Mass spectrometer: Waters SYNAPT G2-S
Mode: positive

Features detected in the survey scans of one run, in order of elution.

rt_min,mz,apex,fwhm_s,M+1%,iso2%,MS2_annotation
7.49,488.620,8.2e2,4,38,-,
7.49,461.616,6.3e2,3,-,-,
7.61,140.003,6.6e2,2,-,-,
7.65,768.121,7.2e2,1,-,-,
7.71,194.118,6.3e2,6,-,-,
7.72,474.622,8.4e2,5,-,-,
7.72,948.239,8.3e2,4,-,-,
7.73,266.173,9.1e2,4,-,-,
7.81,768.130,6.5e2,1,-,-,
7.84,183.194,1.1e3,6,-,-,
7.85,182.191,7.2e3,9,-,-,
7.88,210.185,7.9e2,6,-,-,
7.90,768.115,8.0e2,2,-,-,
7.95,522.668,2.1e3,6,41,-,
7.95,481.630,1.8e3,5,46,-,
7.95,531.673,1.1e3,5,46,-,
7.95,1080.353,1.1e3,6,40,-,
7.95,461.614,1.5e3,7,50,-,
7.95,962.242,7.1e2,5,-,-,
8.02,513.203,9.3e2,8,-,-,
8.05,184.170,1.4e3,4,-,-,
8.05,962.260,6.7e2,3,-,-,
8.05,309.217,1.1e3,3,-,-,
8.06,309.213,8.8e2,5,-,-,
8.06,962.251,8.8e2,9,-,-,
8.13,1096.350,9.0e2,8,-,-,
8.13,550.661,8.0e2,3,52,-,
8.13,1079.338,7.6e2,8,-,-,
8.14,124.024,8.4e2,4,-,-,
8.15,523.172,9.6e2,5,-,-,
8.16,540.174,1.0e3,5,-,-,
8.17,508.003,1.6e3,9,-,-,
8.17,1078.336,1.6e3,5,-,-,
8.17,480.622,8.5e2,7,-,-,
8.17,1080.350,1.1e3,3,-,-,
8.18,539.670,2.1e3,6,-,-,
8.18,447.617,1.1e3,4,46,-,
8.18,530.666,2.3e3,5,37,-,
8.18,521.661,1.0e3,6,39,-,
8.19,428.036,3.4e3,9,18,-,
8.19,768.121,1.6e3,9,-,-,
8.19,531.169,1.2e3,11,42,-,
8.19,894.227,1.2e3,6,42,-,
8.20,531.164,7.9e2,5,-,-,
8.20,461.614,1.5e3,6,-,-,
8.20,384.565,1.3e3,7,-,-,
8.24,495.192,7.7e2,6,-,-,
8.24,625.318,1.1e3,4,42,-,
8.26,768.128,9.2e2,3,-,-,
8.28,367.209,1.2e3,6,-,-,
8.29,953.482,8.6e2,2,-,-,
8.32,1080.356,1.0e3,2,-,-,
8.44,539.672,7.6e2,4,-,-,
8.46,384.562,6.7e2,3,-,-,
8.54,384.565,6.5e2,3,-,-,
8.56,539.669,7.6e2,3,-,-,
8.58,610.204,7.7e2,7,-,-,
8.60,236.168,7.3e2,32,-,-,
8.64,399.217,6.7e2,14,-,-,
8.67,523.168,1.1e3,4,-,-,
8.71,431.276,1.3e3,5,-,-,
8.72,355.263,7.7e2,5,-,-,
8.78,399.217,7.5e2,4,-,-,
8.80,523.671,1.1e3,21,-,-,
8.82,472.624,1.0e3,3,-,-,
8.82,513.664,7.4e2,8,-,-,
8.85,522.669,4.8e3,22,48,-,
8.85,1062.341,3.0e3,11,-,-,
8.85,1044.331,1.2e3,6,-,-,
8.85,530.665,1.1e3,3,-,-,
8.85,461.614,9.5e2,21,-,-,
8.88,759.237,1.1e3,2,-,-,
8.88,461.632,1.4e3,4,43,-,
8.89,533.658,6.4e2,2,-,-,
8.89,1063.343,1.4e3,9,-,-,
8.90,481.630,1.1e3,8,-,-,
8.92,1044.327,9.2e2,5,-,-,
8.92,922.256,1.7e3,5,-,-,
8.98,337.246,1.6e3,4,-,-,
8.99,315.264,6.3e2,2,-,-,
8.99,212.201,1.8e3,4,-,-,
9.03,1078.335,3.2e3,6,-,-,
9.05,1079.338,1.4e3,9,-,-,
9.05,1044.337,7.2e2,9,-,-,
9.07,480.621,7.1e2,6,-,-,
9.08,768.128,1.8e3,2,-,-,
9.10,946.261,1.3e3,1,-,-,
9.10,395.241,7.5e2,6,-,-,
9.15,1044.333,8.0e2,5,-,-,
9.19,523.173,1.0e3,4,-,-,
9.19,522.162,9.4e2,13,-,-,
9.20,768.125,1.9e3,3,-,-,
9.20,553.331,9.6e2,4,-,-,
9.20,549.638,6.7e2,1,-,-,
9.20,531.168,2.7e3,7,43,-,
9.20,521.661,1.6e3,14,-,-,
9.20,293.211,6.7e2,8,-,-,
9.21,541.655,7.4e2,3,-,-,
9.22,530.666,5.1e3,14,-,-,
9.22,1060.326,3.7e3,9,41,-,
9.23,633.299,6.3e2,3,-,-,
9.24,399.217,6.7e2,28,-,-,
9.25,451.262,9.3e2,4,-,-,
9.31,531.665,8.2e2,9,-,-,
9.31,294.254,1.7e3,4,-,-,
9.34,385.238,7.6e2,44,-,-,
9.34,385.242,7.3e2,4,-,-,
9.34,337.246,6.5e2,5,-,-,
9.34,609.324,6.5e2,12,-,-,
9.36,1078.337,1.4e3,2,-,-,
9.36,1050.320,9.5e2,3,-,-,
9.36,926.984,6.4e2,1,-,-,
9.36,212.201,8.6e2,11,-,-,
9.37,451.263,6.6e2,5,-,-,
9.39,534.147,6.8e2,4,-,-,
9.44,1030.339,1.4e3,11,-,-,
9.44,1062.338,1.3e3,18,-,-,
9.44,337.243,7.2e2,3,-,-,
9.46,1046.335,1.8e3,12,-,-,
9.46,1061.327,8.3e2,17,-,-,
9.46,962.252,6.4e2,7,-,-,
9.47,515.173,4.8e3,13,52,-,
9.47,473.128,1.1e3,2,-,-,
9.47,513.662,7.2e2,10,-,-,
9.47,1088.280,7.0e2,3,-,-,
9.47,1044.331,1.1e4,11,-,-,
9.47,1028.336,6.3e3,13,49,-,
9.47,521.340,1.4e3,14,42,-,
9.47,419.272,9.8e2,11,-,-,
9.48,523.170,4.2e3,16,-,-,
9.48,533.643,8.0e2,7,-,-,
9.49,472.625,2.0e3,5,-,-,
9.55,950.289,1.6e4,6,38,15,
9.55,768.122,5.7e3,8,27,-,C21H37N7O16P3S+
9.55,261.127,8.6e2,7,-,-,
9.55,443.294,7.3e2,8,-,-,
9.56,537.335,1.3e3,13,46,-,
9.56,533.651,1.3e3,6,-,-,
9.56,494.624,9.9e2,3,-,-,
9.56,475.648,1.3e4,6,39,-,
9.56,514.671,9.2e3,15,-,-,
9.56,384.565,6.0e3,6,31,-,
9.56,1045.334,4.4e3,11,-,-,
9.56,922.225,6.5e2,2,-,-,
9.57,428.037,8.4e3,11,12,-,
9.57,522.669,8.1e3,17,22,-,
9.57,508.003,3.8e3,13,13,-,
9.57,972.268,1.7e3,8,46,-,
9.57,533.659,1.6e3,8,-,-,
9.57,1066.310,1.1e3,11,60,-,
9.57,486.638,9.6e2,3,-,-,
9.57,410.026,9.5e2,9,-,-,
9.57,770.123,7.6e2,10,-,-,
9.58,136.062,9.3e2,12,-,-,
9.58,516.176,9.0e2,4,-,-,
9.59,435.267,1.2e3,5,-,-,
9.60,617.302,7.6e2,18,-,-,
9.63,635.312,6.6e2,7,-,-,
9.66,972.267,8.2e2,5,-,-,
9.68,1046.346,1.1e3,2,-,-,
9.69,1047.345,1.2e3,1,-,-,
9.69,521.341,7.1e2,11,-,-,
9.70,952.286,7.2e2,3,-,-,
9.70,345.275,2.5e3,6,-,-,
9.70,367.257,1.4e3,6,-,-,
9.70,1030.348,7.2e2,4,-,-,
9.72,972.274,6.8e2,8,-,-,
9.73,226.216,8.2e2,7,-,-,
9.73,429.040,6.6e2,7,-,-,
9.74,524.176,7.8e2,8,-,-,
9.74,368.260,6.3e2,6,-,-,
9.78,1047.348,7.4e2,11,-,-,
9.83,707.564,2.1e3,3,59,-,
9.84,383.249,8.7e2,4,-,-,
9.85,240.233,3.1e4,8,16,2,
9.85,365.278,2.3e4,6,21,-,C19H38N2O3 [M+Na]+
9.85,343.296,1.3e4,5,21,-,C19H39N2O3+
9.85,381.251,7.6e3,9,-,-,
9.86,1046.342,1.6e3,9,-,-,
9.87,1045.336,1.2e3,5,-,-,
9.88,382.254,1.6e3,7,-,-,
9.88,1046.347,1.3e3,3,-,-,
9.88,515.674,8.2e2,4,-,-,
9.92,301.285,7.3e3,7,21,-,
9.94,629.548,7.9e2,13,-,-,
10.03,651.308,1.5e3,10,-,-,
10.04,673.290,8.0e2,12,-,-,
10.06,972.267,7.7e2,1,-,-,
10.12,950.295,2.0e3,2,-,-,
10.16,629.548,1.4e3,9,-,-,
10.16,1046.343,6.6e2,7,-,-,
10.17,345.275,8.6e2,11,-,-,
10.21,619.321,8.1e2,5,-,-,
10.21,280.097,9.3e2,27,-,-,
10.21,523.677,8.5e2,10,52,-,
10.22,651.308,9.4e2,15,-,-,
10.22,633.296,7.7e2,11,38,-,
10.22,489.663,1.7e3,6,50,-,
10.24,978.321,2.5e3,5,31,14,
10.24,979.319,9.9e2,3,36,-,
